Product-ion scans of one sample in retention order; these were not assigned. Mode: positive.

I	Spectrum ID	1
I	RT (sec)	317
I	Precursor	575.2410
  m/z (Th)       Int.
=====================
  450.1555      1.000
  330.0959      0.630
  451.1583      0.317
  575.2462      0.079
  331.0963      0.078
  572.0308      0.056
  337.2131      0.051
  180.1059      0.047
  309.1735      0.044
  557.3086      0.042
  139.1086      0.040
  450.0925      0.038
  203.0222      0.037
  125.9889      0.036
END

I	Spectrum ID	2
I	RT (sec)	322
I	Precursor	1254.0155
  m/z (Th)       Int.
=====================
  187.1070      1.000
 1254.0140      0.618
  155.0698      0.364
  298.1402      0.300
  499.2860      0.173
  209.0916      0.139
  188.1074      0.138
  129.1025      0.127
 1192.2806      0.095
  242.1791      0.092
  717.3932      0.090
  317.1587      0.090
  316.1490      0.088
  472.2718      0.083
END

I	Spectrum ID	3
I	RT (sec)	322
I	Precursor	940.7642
  m/z (Th)       Int.
=====================
  187.1074      1.000
  209.0909      0.113
  188.1104      0.107
  298.1378      0.093
  129.1017      0.078
  499.2878      0.056
  242.1881      0.051
  316.1479      0.035
  181.0954      0.031
  428.2516      0.027
   86.0948      0.027
  720.3507      0.026
  849.3995      0.025
  300.1564      0.025
END

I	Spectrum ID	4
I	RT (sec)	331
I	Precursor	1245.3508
  m/z (Th)       Int.
=====================
  187.1076      1.000
  129.1001      0.409
  651.2881      0.293
  209.0933      0.274
  316.1466      0.261
 1245.3400      0.253
  298.1413      0.224
  188.1071      0.196
  155.0701      0.188
  499.2883      0.162
  205.1069      0.155
 1243.0017      0.141
 1243.6990      0.140
 1243.3687      0.131
END

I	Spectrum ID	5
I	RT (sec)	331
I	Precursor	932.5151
  m/z (Th)       Int.
=====================
  187.1066      1.000
  129.1005      0.133
  209.0911      0.129
  499.2863      0.109
  188.1111      0.101
  298.1405      0.092
  316.1487      0.066
  428.2496      0.055
  720.3597      0.045
  242.1856      0.044
   86.0961      0.042
  228.1324      0.042
  181.0969      0.036
  410.2426      0.032
END

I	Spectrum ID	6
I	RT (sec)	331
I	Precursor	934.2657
  m/z (Th)       Int.
=====================
  187.1069      1.000
  209.0914      0.177
  129.1023      0.153
  298.1398      0.096
  316.1488      0.091
  188.1125      0.087
  499.2832      0.078
  428.2472      0.061
  102.0550      0.047
  136.0756      0.044
  612.3758      0.040
  300.1621      0.034
  242.1872      0.033
  181.0954      0.032
END

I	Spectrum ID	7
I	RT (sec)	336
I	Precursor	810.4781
  m/z (Th)       Int.
=====================
  354.1180      1.000
  196.0970      0.396
  810.4758      0.377
  372.1255      0.244
  355.1245      0.232
  205.1958      0.220
  439.3506      0.103
  247.1669      0.090
  197.0988      0.081
  413.2633      0.070
  121.1003      0.069
  201.1644      0.069
  275.2027      0.065
  248.1665      0.063
END

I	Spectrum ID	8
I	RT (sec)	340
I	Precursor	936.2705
  m/z (Th)       Int.
=====================
  201.1221      1.000
  129.1029      0.158
  202.1280      0.145
  500.2082      0.110
  499.2910      0.090
  655.3411      0.075
  387.1463      0.067
  599.2882      0.065
  312.1662      0.064
  525.2220      0.063
  185.1314      0.060
  215.1427      0.056
  290.0694      0.056
  300.1512      0.054
END

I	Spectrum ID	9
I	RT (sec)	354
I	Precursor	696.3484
  m/z (Th)       Int.
=====================
  537.3065      1.000
  568.3754      0.482
  358.1638      0.343
  443.2946      0.257
  261.2215      0.250
  694.4646      0.242
  693.4763      0.219
  569.3650      0.203
  262.2234      0.202
  335.2567      0.179
  243.2130      0.169
  308.1204      0.162
  413.2628      0.137
  135.1181      0.128
END

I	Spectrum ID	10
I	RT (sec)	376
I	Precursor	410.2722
  m/z (Th)       Int.
=====================
  238.2527      1.000
  256.2631      0.216
  239.2594      0.110
  336.2387      0.110
  392.2592      0.095
  136.0750      0.085
  245.0533      0.076
  243.0305      0.074
  257.2575      0.073
  150.9780      0.068
  339.2182      0.065
  121.1065      0.063
  189.0032      0.060
  255.2114      0.059
END

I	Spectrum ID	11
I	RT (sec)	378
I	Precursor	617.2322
  m/z (Th)       Int.
=====================
  617.2328      1.000
  300.9909      0.375
  283.0200      0.281
  282.9786      0.261
  317.1792      0.246
  264.9674      0.231
  540.0108      0.130
  337.2717      0.127
  335.1875      0.127
  557.2062      0.088
  391.2157      0.078
  318.1818      0.076
  393.9713      0.066
  558.0143      0.059
END

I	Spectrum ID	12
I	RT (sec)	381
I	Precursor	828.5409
  m/z (Th)       Int.
=====================
  299.2585      1.000
  440.2765      0.543
  300.2610      0.259
  422.2655      0.222
  441.2794      0.192
  437.1967      0.146
  455.3084      0.058
  423.2718      0.057
  268.2646      0.053
  156.0726      0.049
  394.2434      0.047
  299.2039      0.041
  216.0661      0.037
  380.2311      0.037
END

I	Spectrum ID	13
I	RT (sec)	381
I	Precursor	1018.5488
  m/z (Th)       Int.
=====================
  299.2566      1.000
  440.2770      0.855
  422.2678      0.222
  441.2802      0.195
  300.2574      0.106
  380.2284      0.087
  379.2283      0.070
  442.2945      0.065
  423.2706      0.058
  632.1894      0.058
  268.2582      0.044
  216.0647      0.044
  441.2265      0.044
  363.2545      0.042
END

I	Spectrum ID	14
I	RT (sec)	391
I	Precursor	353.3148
  m/z (Th)       Int.
=====================
  353.3191      1.000
  309.2920      0.231
  227.1815      0.066
  265.2610      0.066
  296.3002      0.066
  135.1113      0.061
  109.1003      0.056
  215.1772      0.053
END

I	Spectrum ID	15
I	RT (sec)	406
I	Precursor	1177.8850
  m/z (Th)       Int.
=====================
  357.2780      1.000
  358.2814      0.242
  375.2884      0.159
  785.5922      0.096
  339.2679      0.059
  786.5955      0.046
  376.2918      0.039
  359.2848      0.029
  767.5818      0.018
  340.2709      0.015
  393.2992      0.012
  787.5989      0.011
  768.5869      0.010
END

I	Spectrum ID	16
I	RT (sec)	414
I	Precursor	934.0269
  m/z (Th)       Int.
=====================
  371.1374      1.000
  484.2227      0.849
  597.3107      0.453
  485.2236      0.340
  274.0864      0.288
  456.2272      0.271
  598.3157      0.222
  372.1407      0.212
  343.1446      0.194
  542.3237      0.193
  313.1852      0.156
  737.3642      0.155
  171.1148      0.152
  483.2435      0.149
END

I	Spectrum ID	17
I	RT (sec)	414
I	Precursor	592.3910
  m/z (Th)       Int.
=====================
  217.1298      1.000
  592.3883      0.586
  182.0913      0.196
  199.1177      0.176
  218.1323      0.130
  157.0983      0.116
  320.1386      0.113
  288.1219      0.097
  200.1017      0.094
  261.0936      0.088
  158.0838      0.082
  283.0173      0.050
  287.1033      0.047
  286.1496      0.046
END

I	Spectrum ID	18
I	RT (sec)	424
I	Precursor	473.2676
  m/z (Th)       Int.
=====================
  433.2299      1.000
  313.2727      0.808
  449.1974      0.583
  308.9420      0.429
  415.2242      0.205
  228.9769      0.178
  467.2039      0.161
  165.0915      0.146
  364.9728      0.124
  195.0033      0.117
  450.2001      0.098
  290.9385      0.097
  246.9885      0.095
  201.1659      0.090
END

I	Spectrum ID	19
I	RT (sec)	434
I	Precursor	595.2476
  m/z (Th)       Int.
=====================
  595.2450      1.000
  300.9900      0.558
  282.9797      0.392
  331.2146      0.335
  264.9691      0.237
  313.2047      0.152
  357.0125      0.115
  375.0257      0.104
  201.0063      0.094
  369.2308      0.090
  577.2390      0.081
  246.9522      0.076
  283.9818      0.062
  182.9987      0.057
END

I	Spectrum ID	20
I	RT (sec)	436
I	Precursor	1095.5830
  m/z (Th)       Int.
=====================
  539.2885      1.000
  239.2362      0.282
  540.2902      0.249
  313.2720      0.138
  541.2912      0.083
  191.0004      0.075
  209.0113      0.047
  240.2391      0.047
  314.2758      0.025
  265.0374      0.022
  221.2243      0.016
  111.0415      0.015
  257.2457      0.014
  127.0401      0.013
END

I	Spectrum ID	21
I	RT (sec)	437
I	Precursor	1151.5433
  m/z (Th)       Int.
=====================
  595.2459      1.000
  596.2482      0.283
  613.2608      0.127
  597.2545      0.091
  375.0255      0.034
  615.2614      0.032
  925.5258      0.030
  614.2714      0.025
  155.0715      0.024
  614.2407      0.024
  636.2726      0.024
  926.5042      0.022
  596.1813      0.021
  577.2385      0.021
END

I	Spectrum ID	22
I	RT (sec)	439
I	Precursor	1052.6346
  m/z (Th)       Int.
=====================
  496.3386      1.000
  184.0730      0.304
  497.3411      0.275
  104.1059      0.129
  579.2772      0.128
  353.2640      0.097
  478.3197      0.058
  498.3422      0.041
  595.2469      0.026
  479.3296      0.022
  173.0807      0.020
  580.2775      0.019
  354.2666      0.019
  313.2674      0.018
END

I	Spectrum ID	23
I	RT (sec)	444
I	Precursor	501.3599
  m/z (Th)       Int.
=====================
  501.3570      1.000
  459.2493      0.515
  339.2901      0.228
  337.2704      0.163
  184.0702      0.133
  460.2521      0.121
  499.3637      0.119
  483.3484      0.115
  475.2129      0.082
  176.9850      0.076
  145.9943      0.069
  441.2356      0.067
  349.1442      0.058
  267.0086      0.058
END

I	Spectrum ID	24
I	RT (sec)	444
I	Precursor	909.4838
  m/z (Th)       Int.
=====================
  909.4766      1.000
  339.2888      0.155
  681.3312      0.097
  631.2565      0.092
  595.2396      0.085
  453.2999      0.053
  323.1522      0.050
  682.3156      0.048
  180.0882      0.047
  405.0459      0.047
  748.4366      0.047
  480.3127      0.046
  375.2390      0.045
  579.2672      0.045
END

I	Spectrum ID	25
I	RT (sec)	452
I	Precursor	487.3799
  m/z (Th)       Int.
=====================
  313.2714      1.000
  314.2792      0.369
  485.3224      0.283
  173.0210      0.188
  447.2428      0.173
  161.1334      0.146
  155.0149      0.139
  150.9464      0.137
  331.1607      0.129
  191.0460      0.125
  317.1777      0.104
  147.1200      0.098
  188.9201      0.097
   79.0557      0.095
END

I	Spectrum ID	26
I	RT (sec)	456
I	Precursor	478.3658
  m/z (Th)       Int.
=====================
  165.0907      1.000
  205.1218      0.106
  166.0926      0.104
  339.2867      0.100
  442.3448      0.072
  164.0812      0.053
  137.0975      0.042
  191.1086      0.037
  443.3524      0.034
  203.1057      0.034
  179.1103      0.028
  175.1478      0.024
  121.1012      0.023
  206.1279      0.022
END

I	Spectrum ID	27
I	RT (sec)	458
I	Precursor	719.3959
  m/z (Th)       Int.
=====================
  719.4005      1.000
  491.2600      0.268
  469.2022      0.110
  492.2662      0.063
  470.2049      0.023
  307.2251      0.020
  185.0398      0.018
  622.0229      0.017
  251.1382      0.017
  265.1106      0.015
  557.3740      0.014
  285.1017      0.014
  288.1532      0.013
  339.2111      0.013
END

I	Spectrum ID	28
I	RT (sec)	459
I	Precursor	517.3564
  m/z (Th)       Int.
=====================
  517.3497      1.000
  515.3626      0.172
  175.1147      0.126
  307.2286      0.096
  193.1242      0.093
  184.0720      0.091
  285.1010      0.085
  211.1377      0.079
  332.1392      0.077
  175.1490      0.077
  482.2921      0.071
  147.1124      0.066
  267.1650      0.063
  319.2367      0.062
END

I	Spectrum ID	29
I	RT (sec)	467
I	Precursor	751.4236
  m/z (Th)       Int.
=====================
  751.4243      1.000
  491.2630      0.188
  501.2350      0.078
  492.2669      0.056
  283.1481      0.053
  149.1343      0.047
  104.1089      0.042
  502.2308      0.041
   91.0561      0.038
  461.2683      0.038
  337.2159      0.034
END

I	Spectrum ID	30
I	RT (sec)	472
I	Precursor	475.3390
  m/z (Th)       Int.
=====================
  165.0908      1.000
  104.1081      0.292
  205.1230      0.194
  460.3554      0.160
  149.0948      0.123
  203.1048      0.122
  121.1006      0.093
  164.0854      0.087
  137.0945      0.083
  191.1787      0.071
  442.3517      0.063
  214.9275      0.051
  191.1084      0.048
  161.1334      0.046
END

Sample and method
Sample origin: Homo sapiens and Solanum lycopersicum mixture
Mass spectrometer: maXis
Material: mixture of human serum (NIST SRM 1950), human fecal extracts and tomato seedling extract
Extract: 70/30 methanol/water, SPE Oasis HLB
Serum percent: 0
Study: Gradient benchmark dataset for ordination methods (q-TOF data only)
